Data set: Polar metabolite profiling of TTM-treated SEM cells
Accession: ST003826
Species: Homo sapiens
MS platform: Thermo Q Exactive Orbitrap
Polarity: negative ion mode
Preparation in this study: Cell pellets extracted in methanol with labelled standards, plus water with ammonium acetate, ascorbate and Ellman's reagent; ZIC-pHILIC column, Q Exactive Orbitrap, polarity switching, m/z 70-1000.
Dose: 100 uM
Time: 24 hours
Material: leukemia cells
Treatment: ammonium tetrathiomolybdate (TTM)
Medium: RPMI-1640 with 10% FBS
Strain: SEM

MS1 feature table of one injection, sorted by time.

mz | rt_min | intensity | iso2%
160.061 | 12.05 | 4.1e5 | -
322.980 | 12.05 | 2.8e5 | -
171.066 | 12.05 | 2.2e5 | -
288.949 | 12.07 | 2.6e6 | -
204.023 | 12.09 | 3.0e5 | -
244.046 | 12.11 | 3.2e6 | -
247.045 | 12.11 | 7.5e5 | -
366.067 | 12.11 | 7.5e5 | -
329.062 | 12.11 | 3.1e5 | -
226.035 | 12.11 | 3.1e5 | -
316.067 | 12.11 | 2.3e5 | -
338.988 | 12.13 | 1.8e6 | -
360.970 | 12.13 | 3.8e5 | -
334.041 | 12.13 | 2.9e5 | -
88.991 | 12.15 | 5.6e5 | -
110.024 | 12.15 | 5.4e5 | -
183.012 | 12.15 | 2.2e5 | -
256.046 | 12.15 | 2.1e5 | -
265.056 | 12.17 | 2.8e5 | -
111.008 | 12.19 | 2.0e6 | -
184.025 | 12.19 | 9.6e5 | -
210.004 | 12.19 | 2.3e5 | -
205.035 | 12.21 | 3.5e6 | -
235.045 | 12.21 | 2.6e6 | -
390.981 | 12.21 | 9.4e5 | -
294.993 | 12.21 | 5.5e5 | -
507.079 | 12.21 | 4.7e5 | -
183.029 | 12.21 | 4.3e5 | -
310.988 | 12.21 | 4.3e5 | -
176.028 | 12.21 | 2.7e5 | -
388.965 | 12.21 | 2.3e5 | -
604.069 | 12.21 | 2.0e5 | -
197.009 | 12.26 | 2.5e6 | -
278.015 | 12.26 | 2.2e6 | -
263.040 | 12.26 | 1.2e6 | -
157.014 | 12.26 | 1.1e6 | -
277.020 | 12.26 | 9.2e5 | -
191.010 | 12.26 | 2.8e5 | -
389.985 | 12.26 | 2.7e5 | -
191.012 | 12.26 | 2.4e5 | -
296.025 | 12.28 | 6.0e5 | -
372.970 | 12.28 | 2.7e5 | -
286.056 | 12.28 | 2.4e5 | -
389.072 | 12.28 | 2.2e5 | -
353.072 | 12.30 | 1.2e6 | -
453.088 | 12.30 | 1.0e6 | -
302.051 | 12.30 | 8.3e5 | -
285.025 | 12.30 | 5.8e5 | -
197.977 | 12.30 | 3.3e5 | -
477.088 | 12.30 | 3.0e5 | -
420.078 | 12.30 | 2.8e5 | -
338.044 | 12.32 | 8.9e5 | -
122.991 | 12.32 | 2.7e5 | -
215.019 | 12.34 | 1.7e6 | -
155.035 | 12.34 | 5.3e5 | -
262.953 | 12.34 | 2.7e5 | -
465.088 | 12.34 | 2.7e5 | -
277.056 | 12.34 | 2.4e5 | -
206.030 | 12.36 | 3.9e5 | -
390.067 | 12.36 | 2.6e5 | -
157.087 | 12.36 | 2.4e5 | -
378.067 | 12.38 | 3.2e5 | -
230.030 | 12.38 | 3.0e5 | -
245.030 | 12.40 | 2.9e6 | -
421.062 | 12.40 | 1.0e6 | -
410.094 | 12.40 | 9.7e5 | -
199.990 | 12.40 | 4.9e5 | -
386.073 | 12.40 | 3.1e5 | -
153.991 | 12.40 | 2.8e5 | -
354.047 | 12.40 | 2.6e5 | -
118.004 | 12.40 | 2.3e5 | -
237.025 | 12.42 | 2.3e6 | -
375.057 | 12.42 | 1.2e6 | -
357.046 | 12.42 | 7.2e5 | -
197.977 | 12.42 | 5.7e5 | -
387.057 | 12.42 | 5.4e5 | -
197.994 | 12.42 | 4.4e5 | -
288.917 | 12.42 | 3.7e5 | -
201.040 | 12.42 | 3.6e5 | -
435.078 | 12.42 | 3.5e5 | -
153.990 | 12.42 | 3.1e5 | -
185.045 | 12.42 | 2.9e5 | -
200.985 | 12.42 | 2.8e5 | -
383.083 | 12.42 | 2.6e5 | -
439.073 | 12.42 | 2.3e5 | -
344.062 | 12.42 | 2.3e5 | -
268.046 | 12.42 | 2.0e5 | -
259.045 | 12.44 | 6.5e5 | -
107.999 | 12.44 | 6.1e5 | -
204.015 | 12.44 | 5.3e5 | -
110.991 | 12.44 | 3.3e5 | -
157.050 | 12.44 | 2.4e5 | -
183.004 | 12.44 | 2.2e5 | -
154.996 | 12.44 | 2.1e5 | -
227.201 | 12.44 | 2.1e5 | -
151.994 | 12.46 | 2.9e5 | -
125.006 | 12.46 | 2.9e5 | -
154.003 | 12.46 | 2.9e5 | -
219.968 | 12.46 | 2.3e5 | -
330.046 | 12.48 | 2.1e6 | -
177.004 | 12.48 | 1.7e6 | -
213.004 | 12.48 | 7.2e5 | -
152.989 | 12.48 | 6.2e5 | -
108.004 | 12.48 | 5.8e5 | -
297.025 | 12.48 | 4.7e5 | -
198.986 | 12.48 | 4.0e5 | -
417.067 | 12.48 | 3.8e5 | -
369.067 | 12.48 | 3.7e5 | -
164.983 | 12.48 | 3.5e5 | -
447.077 | 12.48 | 2.8e5 | -
461.057 | 12.48 | 2.7e5 | -
161.045 | 12.48 | 2.2e5 | -
296.041 | 12.48 | 2.1e5 | -
458.902 | 12.50 | 2.2e6 | 60
315.035 | 12.50 | 1.7e6 | -
257.030 | 12.50 | 1.2e6 | -
229.035 | 12.50 | 9.8e5 | -
286.919 | 12.50 | 8.6e5 | -
405.067 | 12.50 | 6.3e5 | -
136.994 | 12.50 | 6.1e5 | -
193.035 | 12.50 | 5.5e5 | -
182.993 | 12.50 | 4.6e5 | -
108.992 | 12.50 | 4.5e5 | -
271.045 | 12.50 | 3.6e5 | -
302.023 | 12.50 | 3.5e5 | -
276.044 | 12.50 | 3.0e5 | -
125.994 | 12.50 | 2.6e5 | -
487.072 | 12.50 | 2.6e5 | -
164.028 | 12.50 | 2.5e5 | -
139.993 | 12.50 | 2.5e5 | -
143.035 | 12.50 | 2.4e5 | -
373.060 | 12.50 | 2.4e5 | -
352.052 | 12.52 | 1.2e6 | -
246.990 | 12.52 | 7.8e5 | -
289.056 | 12.52 | 4.7e5 | -
125.002 | 12.52 | 3.1e5 | -
374.072 | 12.52 | 2.5e5 | -
290.023 | 12.52 | 2.1e5 | -
204.023 | 12.54 | 4.8e5 | -
334.050 | 12.54 | 2.1e5 | -
73.029 | 12.56 | 3.0e5 | -
372.057 | 12.58 | 1.2e6 | -
151.040 | 12.58 | 2.0e5 | -
301.020 | 12.60 | 2.7e6 | -
161.009 | 12.60 | 2.7e6 | -
378.048 | 12.60 | 6.1e5 | -
273.061 | 12.60 | 5.0e5 | -
229.958 | 12.60 | 3.5e5 | -
211.024 | 12.60 | 3.2e5 | -
198.999 | 12.60 | 2.9e5 | -
430.062 | 12.60 | 2.3e5 | -
493.082 | 12.60 | 2.1e5 | -
275.040 | 12.62 | 2.9e6 | -
313.004 | 12.62 | 2.3e6 | -
321.046 | 12.62 | 1.8e6 | -
127.003 | 12.62 | 1.4e6 | -
300.036 | 12.62 | 9.0e5 | -
299.040 | 12.62 | 8.2e5 | -
198.040 | 12.62 | 5.9e5 | -
269.030 | 12.62 | 3.7e5 | -
283.045 | 12.62 | 3.6e5 | -
152.035 | 12.62 | 3.3e5 | -
252.014 | 12.62 | 2.1e5 | -
166.998 | 12.62 | 2.0e5 | -
356.008 | 12.62 | 2.0e5 | -
304.031 | 12.64 | 1.1e6 | -
260.041 | 12.64 | 6.0e5 | -
139.003 | 12.64 | 4.3e5 | -
241.035 | 12.64 | 3.6e5 | -
331.066 | 12.64 | 3.5e5 | -
142.998 | 12.64 | 2.9e5 | -
314.051 | 12.64 | 2.7e5 | -
317.051 | 12.66 | 3.1e6 | -
219.014 | 12.66 | 2.9e6 | -
139.040 | 12.66 | 3.4e5 | -
169.050 | 12.66 | 2.0e5 | -
240.014 | 12.70 | 2.1e6 | -
521.982 | 12.70 | 9.3e5 | -
341.051 | 12.70 | 2.4e5 | -
233.030 | 12.72 | 1.1e6 | -
196.025 | 12.72 | 3.2e5 | -
228.999 | 12.74 | 3.5e5 | -
416.083 | 12.74 | 3.5e5 | -
252.999 | 12.78 | 4.9e5 | -
263.021 | 12.80 | 3.0e6 | -
279.052 | 12.80 | 1.7e6 | -
245.993 | 12.80 | 4.6e5 | -
320.062 | 12.82 | 1.0e6 | -
188.995 | 12.82 | 2.2e5 | -
379.052 | 12.84 | 7.6e5 | -
240.999 | 12.84 | 2.2e5 | -
145.014 | 12.86 | 3.0e6 | -
87.009 | 12.86 | 1.6e6 | -
112.988 | 12.86 | 1.4e6 | -
371.025 | 12.86 | 1.3e6 | -
276.072 | 12.86 | 1.1e6 | -
170.993 | 12.86 | 8.7e5 | -
295.030 | 12.86 | 6.0e5 | -
228.015 | 12.86 | 5.0e5 | -
267.014 | 12.86 | 3.3e5 | -
